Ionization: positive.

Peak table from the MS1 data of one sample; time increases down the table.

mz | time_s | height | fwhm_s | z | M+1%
518.055 | 113 | 7.6e3 | 2 | - | -
669.107 | 113 | 3.4e4 | 2 | 1 | 18
263.068 | 113 | 2.1e4 | 4 | - | -
307.063 | 113 | 1.2e4 | 2 | - | -
498.554 | 113 | 1.1e4 | 2 | 2 | 53
310.176 | 113 | 1.0e4 | 7 | 1 | 24
716.391 | 114 | 2.2e4 | 2 | - | -
479.580 | 114 | 1.9e4 | 2 | 2 | 47
738.373 | 114 | 1.5e4 | 2 | 1 | 34
358.700 | 114 | 9.4e3 | 2 | - | -
416.730 | 114 | 8.1e3 | 2 | 2 | 33
707.052 | 114 | 6.5e3 | 2 | 1 | 27
149.061 | 114 | 3.6e4 | 3 | - | -
654.096 | 114 | 3.1e4 | 2 | 1 | 18
346.528 | 114 | 8.1e3 | 2 | - | -
374.704 | 114 | 5.9e3 | 2 | - | -
250.038 | 114 | 5.9e4 | 3 | 1 | 11
120.336 | 114 | 5.6e4 | 2 | - | -
369.111 | 114 | 4.7e4 | 2 | 1 | 15
102.046 | 114 | 3.4e4 | 2 | - | -
91.054 | 114 | 2.6e4 | 2 | 1 | 8
119.071 | 114 | 2.4e4 | 2 | - | -
93.070 | 114 | 1.6e4 | 2 | 1 | 9
131.049 | 114 | 1.5e4 | 2 | 1 | 11
267.029 | 114 | 1.4e4 | 3 | - | -
77.038 | 114 | 1.4e4 | 2 | 1 | 7
572.136 | 114 | 1.3e4 | 2 | - | -
204.032 | 114 | 1.1e4 | 3 | - | -
302.000 | 114 | 9.9e3 | 3 | - | -
333.989 | 114 | 9.2e3 | 3 | - | -
234.059 | 114 | 8.9e3 | 3 | 1 | 24
692.047 | 114 | 8.0e3 | 2 | 1 | 24
117.058 | 114 | 8.0e3 | 2 | - | -
534.192 | 114 | 7.4e3 | 2 | - | -
245.061 | 114 | 7.0e3 | 3 | - | -
453.063 | 114 | 6.4e3 | 2 | - | -
149.058 | 115 | 3.3e4 | 3 | 1 | 10
247.128 | 115 | 6.6e3 | 3 | - | -
281.113 | 115 | 1.1e4 | 3 | - | -
491.585 | 115 | 8.1e3 | 2 | 2 | 45
589.139 | 115 | 2.3e4 | 2 | 1 | 21
550.119 | 115 | 1.0e4 | 2 | 1 | 16
439.597 | 115 | 8.1e3 | 2 | - | -
573.143 | 116 | 1.4e4 | 2 | 1 | 25
306.050 | 116 | 1.3e4 | 2 | - | -
462.100 | 116 | 9.2e3 | 1 | - | -
314.046 | 116 | 7.2e3 | 2 | - | -
479.288 | 116 | 1.3e4 | 2 | 2 | 52
490.284 | 116 | 7.5e3 | 2 | 2 | 53
244.165 | 116 | 3.4e4 | 2 | - | -
357.248 | 116 | 3.1e4 | 2 | 1 | 18
367.148 | 116 | 2.9e4 | 2 | 1 | 18
179.128 | 116 | 1.1e4 | 2 | 2 | 21
336.069 | 116 | 9.8e3 | 2 | - | -
472.281 | 117 | 2.5e4 | 2 | 2 | 47
483.275 | 117 | 1.9e4 | 2 | 2 | 53
459.601 | 117 | 8.3e3 | 2 | - | -
382.219 | 117 | 5.7e3 | 2 | 3 | 59
386.687 | 117 | 6.3e3 | 2 | - | -
364.705 | 118 | 1.3e4 | 2 | 1 | 10
240.102 | 118 | 1.2e4 | 2 | - | -
488.235 | 118 | 5.9e4 | 2 | 1 | 17
250.093 | 118 | 3.2e4 | 2 | 1 | 10
347.213 | 118 | 6.6e3 | 2 | - | -
574.127 | 118 | 2.7e4 | 2 | 1 | 19
263.596 | 118 | 1.2e4 | 2 | 2 | 24
306.543 | 118 | 1.1e4 | 2 | 2 | 24
346.964 | 118 | 8.6e3 | 2 | 2 | 34
299.081 | 118 | 6.0e3 | 2 | - | -
552.737 | 119 | 6.4e3 | 2 | 2 | 57
515.320 | 119 | 6.0e3 | 2 | - | -
408.221 | 119 | 2.9e4 | 2 | 2 | 38
305.086 | 119 | 1.4e4 | 2 | - | -
590.123 | 119 | 9.5e3 | 2 | - | -
285.134 | 119 | 8.1e3 | 2 | - | -
427.194 | 119 | 7.8e3 | 2 | 2 | 34
350.703 | 119 | 7.3e3 | 2 | 2 | 50
419.214 | 119 | 6.4e3 | 1 | 2 | 42
236.070 | 119 | 6.3e3 | 2 | - | -
509.221 | 119 | 1.0e4 | 2 | 2 | 47
430.204 | 119 | 9.8e3 | 2 | - | -
258.482 | 119 | 7.4e3 | 2 | - | -
370.205 | 120 | 2.5e4 | 2 | 3 | 59
479.725 | 120 | 7.3e3 | 2 | 2 | 44
620.284 | 120 | 1.1e4 | 2 | 2 | 55
631.778 | 120 | 9.4e3 | 2 | - | -
609.298 | 120 | 6.3e3 | 2 | - | -
377.523 | 120 | 2.3e4 | 2 | 3 | 61
398.203 | 120 | 1.3e4 | 2 | - | -
565.778 | 120 | 1.2e4 | 2 | 2 | 56
529.307 | 120 | 9.3e3 | 2 | 1 | 29
600.347 | 120 | 7.5e3 | 2 | - | -
557.795 | 120 | 7.4e3 | 2 | 2 | 100
433.760 | 120 | 6.2e3 | 2 | - | -
381.701 | 121 | 2.0e4 | 2 | 2 | 35
375.217 | 121 | 7.3e3 | 2 | - | -
316.055 | 121 | 2.8e4 | 1 | - | -
88.023 | 121 | 1.4e4 | 1 | - | -
188.920 | 121 | 1.3e4 | 3 | - | -
273.955 | 121 | 1.2e4 | 23 | - | -
280.098 | 121 | 9.1e3 | 2 | - | -
399.202 | 121 | 7.2e3 | 1 | - | -
374.877 | 121 | 1.5e4 | 2 | - | -
394.220 | 122 | 8.8e3 | 2 | 2 | 50
219.132 | 122 | 6.5e3 | 3 | - | -
315.678 | 122 | 1.7e4 | 2 | 2 | 58
427.225 | 122 | 1.3e4 | 2 | - | -
315.185 | 122 | 6.2e3 | 3 | - | -
348.103 | 122 | 2.0e4 | 2 | - | -
324.677 | 123 | 7.7e3 | 2 | 2 | 40
472.241 | 123 | 2.6e4 | 2 | 1 | 17
376.174 | 124 | 7.0e3 | 2 | - | -
583.720 | 124 | 6.8e3 | 2 | 2 | 50
311.124 | 124 | 6.8e3 | 2 | - | -
302.174 | 124 | 6.5e3 | 3 | - | -
185.022 | 124 | 6.0e3 | 19 | - | -
295.130 | 124 | 5.8e4 | 2 | 1 | 11
539.799 | 125 | 1.4e4 | 2 | 2 | 60
372.849 | 125 | 7.4e3 | 2 | - | -
255.945 | 125 | 8.5e3 | 10 | - | -
316.186 | 126 | 1.3e4 | 2 | 1 | 20
508.775 | 126 | 8.8e3 | 2 | - | -
541.752 | 126 | 6.3e3 | 2 | - | -
279.168 | 127 | 3.2e4 | 2 | 2 | 34
220.117 | 127 | 1.6e4 | 2 | - | -
195.123 | 127 | 1.2e4 | 2 | - | -
233.077 | 127 | 9.5e3 | 1 | - | -
511.986 | 127 | 6.8e3 | 3 | 2 | 57
512.238 | 128 | 6.9e3 | 3 | - | -
281.151 | 128 | 7.0e3 | 2 | - | -
384.115 | 128 | 5.2e4 | 2 | 1 | 14
252.071 | 128 | 8.8e3 | 2 | - | -
299.189 | 128 | 6.3e3 | 2 | 2 | 34
430.723 | 128 | 5.8e3 | 2 | - | -
485.284 | 129 | 1.0e4 | 2 | 2 | 55
450.261 | 129 | 2.8e4 | 2 | 2 | 42
247.128 | 129 | 2.5e4 | 2 | - | -
347.850 | 129 | 1.1e4 | 2 | 3 | 55
461.252 | 129 | 1.1e4 | 2 | 2 | 43
475.732 | 129 | 1.0e4 | 2 | 2 | 55
521.268 | 129 | 7.9e3 | 2 | 2 | 64
345.250 | 129 | 6.1e3 | 2 | - | -
258.179 | 129 | 5.9e3 | 2 | - | -
201.123 | 129 | 7.3e3 | 3 | - | -
398.884 | 129 | 7.0e3 | 2 | - | -
263.154 | 130 | 7.5e3 | 3 | - | -
603.816 | 130 | 5.9e3 | 2 | 2 | 67
267.169 | 130 | 1.4e4 | 2 | - | -
128.019 | 130 | 1.1e4 | 107 | - | -
592.830 | 130 | 8.0e3 | 2 | 1 | 22
232.154 | 130 | 1.4e4 | 2 | - | -
333.210 | 130 | 1.1e4 | 2 | - | -
533.329 | 130 | 8.7e3 | 2 | - | -
243.133 | 131 | 2.2e4 | 2 | - | -
390.206 | 131 | 1.2e4 | 2 | 3 | 61
142.976 | 131 | 2.0e4 | 24 | - | -
382.192 | 131 | 7.9e3 | 2 | - | -
406.233 | 131 | 7.8e3 | 1 | 3 | 52
489.267 | 131 | 6.2e3 | 2 | - | -
557.341 | 131 | 1.8e4 | 2 | 1 | 24
538.288 | 131 | 7.0e3 | 2 | - | -
97.991 | 132 | 3.2e4 | 127 | - | -
139.018 | 132 | 7.3e3 | 120 | - | -
543.622 | 132 | 1.1e4 | 2 | 3 | 90
432.244 | 132 | 1.0e4 | 2 | - | -
207.108 | 132 | 7.4e3 | 2 | - | -
583.866 | 132 | 6.6e3 | 3 | - | -
332.526 | 132 | 3.2e4 | 2 | 3 | 48
498.288 | 132 | 9.9e3 | 2 | 2 | 59
296.660 | 132 | 8.5e3 | 2 | - | -
200.603 | 133 | 6.1e3 | 2 | - | -
404.518 | 133 | 6.0e3 | 2 | - | -
253.128 | 133 | 5.8e3 | 2 | - | -
334.162 | 133 | 2.0e4 | 2 | 1 | 18
403.565 | 133 | 1.4e4 | 2 | - | -
232.154 | 133 | 4.6e4 | 2 | - | -
417.244 | 133 | 1.6e4 | 2 | - | -
591.311 | 133 | 1.3e4 | 2 | - | -
593.327 | 133 | 1.3e4 | 2 | - | -
446.260 | 133 | 1.2e4 | 2 | - | -
316.144 | 133 | 8.2e3 | 2 | - | -
373.208 | 133 | 7.6e3 | 3 | - | -
345.714 | 134 | 7.3e3 | 2 | - | -
430.229 | 134 | 6.4e3 | 2 | - | -
517.260 | 134 | 5.9e4 | 2 | 1 | 23
384.184 | 134 | 3.9e4 | 2 | 2 | 37
729.413 | 134 | 3.7e4 | 2 | 1 | 30
630.344 | 134 | 2.0e4 | 2 | 1 | 26
256.459 | 134 | 1.8e4 | 2 | 3 | 38
356.206 | 134 | 1.4e4 | 2 | 2 | 43
213.160 | 134 | 9.7e3 | 2 | - | -
302.687 | 134 | 6.4e3 | 2 | - | -
302.195 | 134 | 3.8e4 | 2 | - | -
540.607 | 135 | 8.1e3 | 2 | 3 | 92
438.720 | 135 | 8.0e3 | 1 | - | -
279.092 | 135 | 7.3e3 | 13 | 1 | 20
457.909 | 135 | 9.6e3 | 2 | - | -
226.037 | 135 | 9.4e3 | 2 | - | -
415.260 | 135 | 9.0e3 | 2 | - | -
586.340 | 136 | 4.6e4 | 2 | 2 | 58
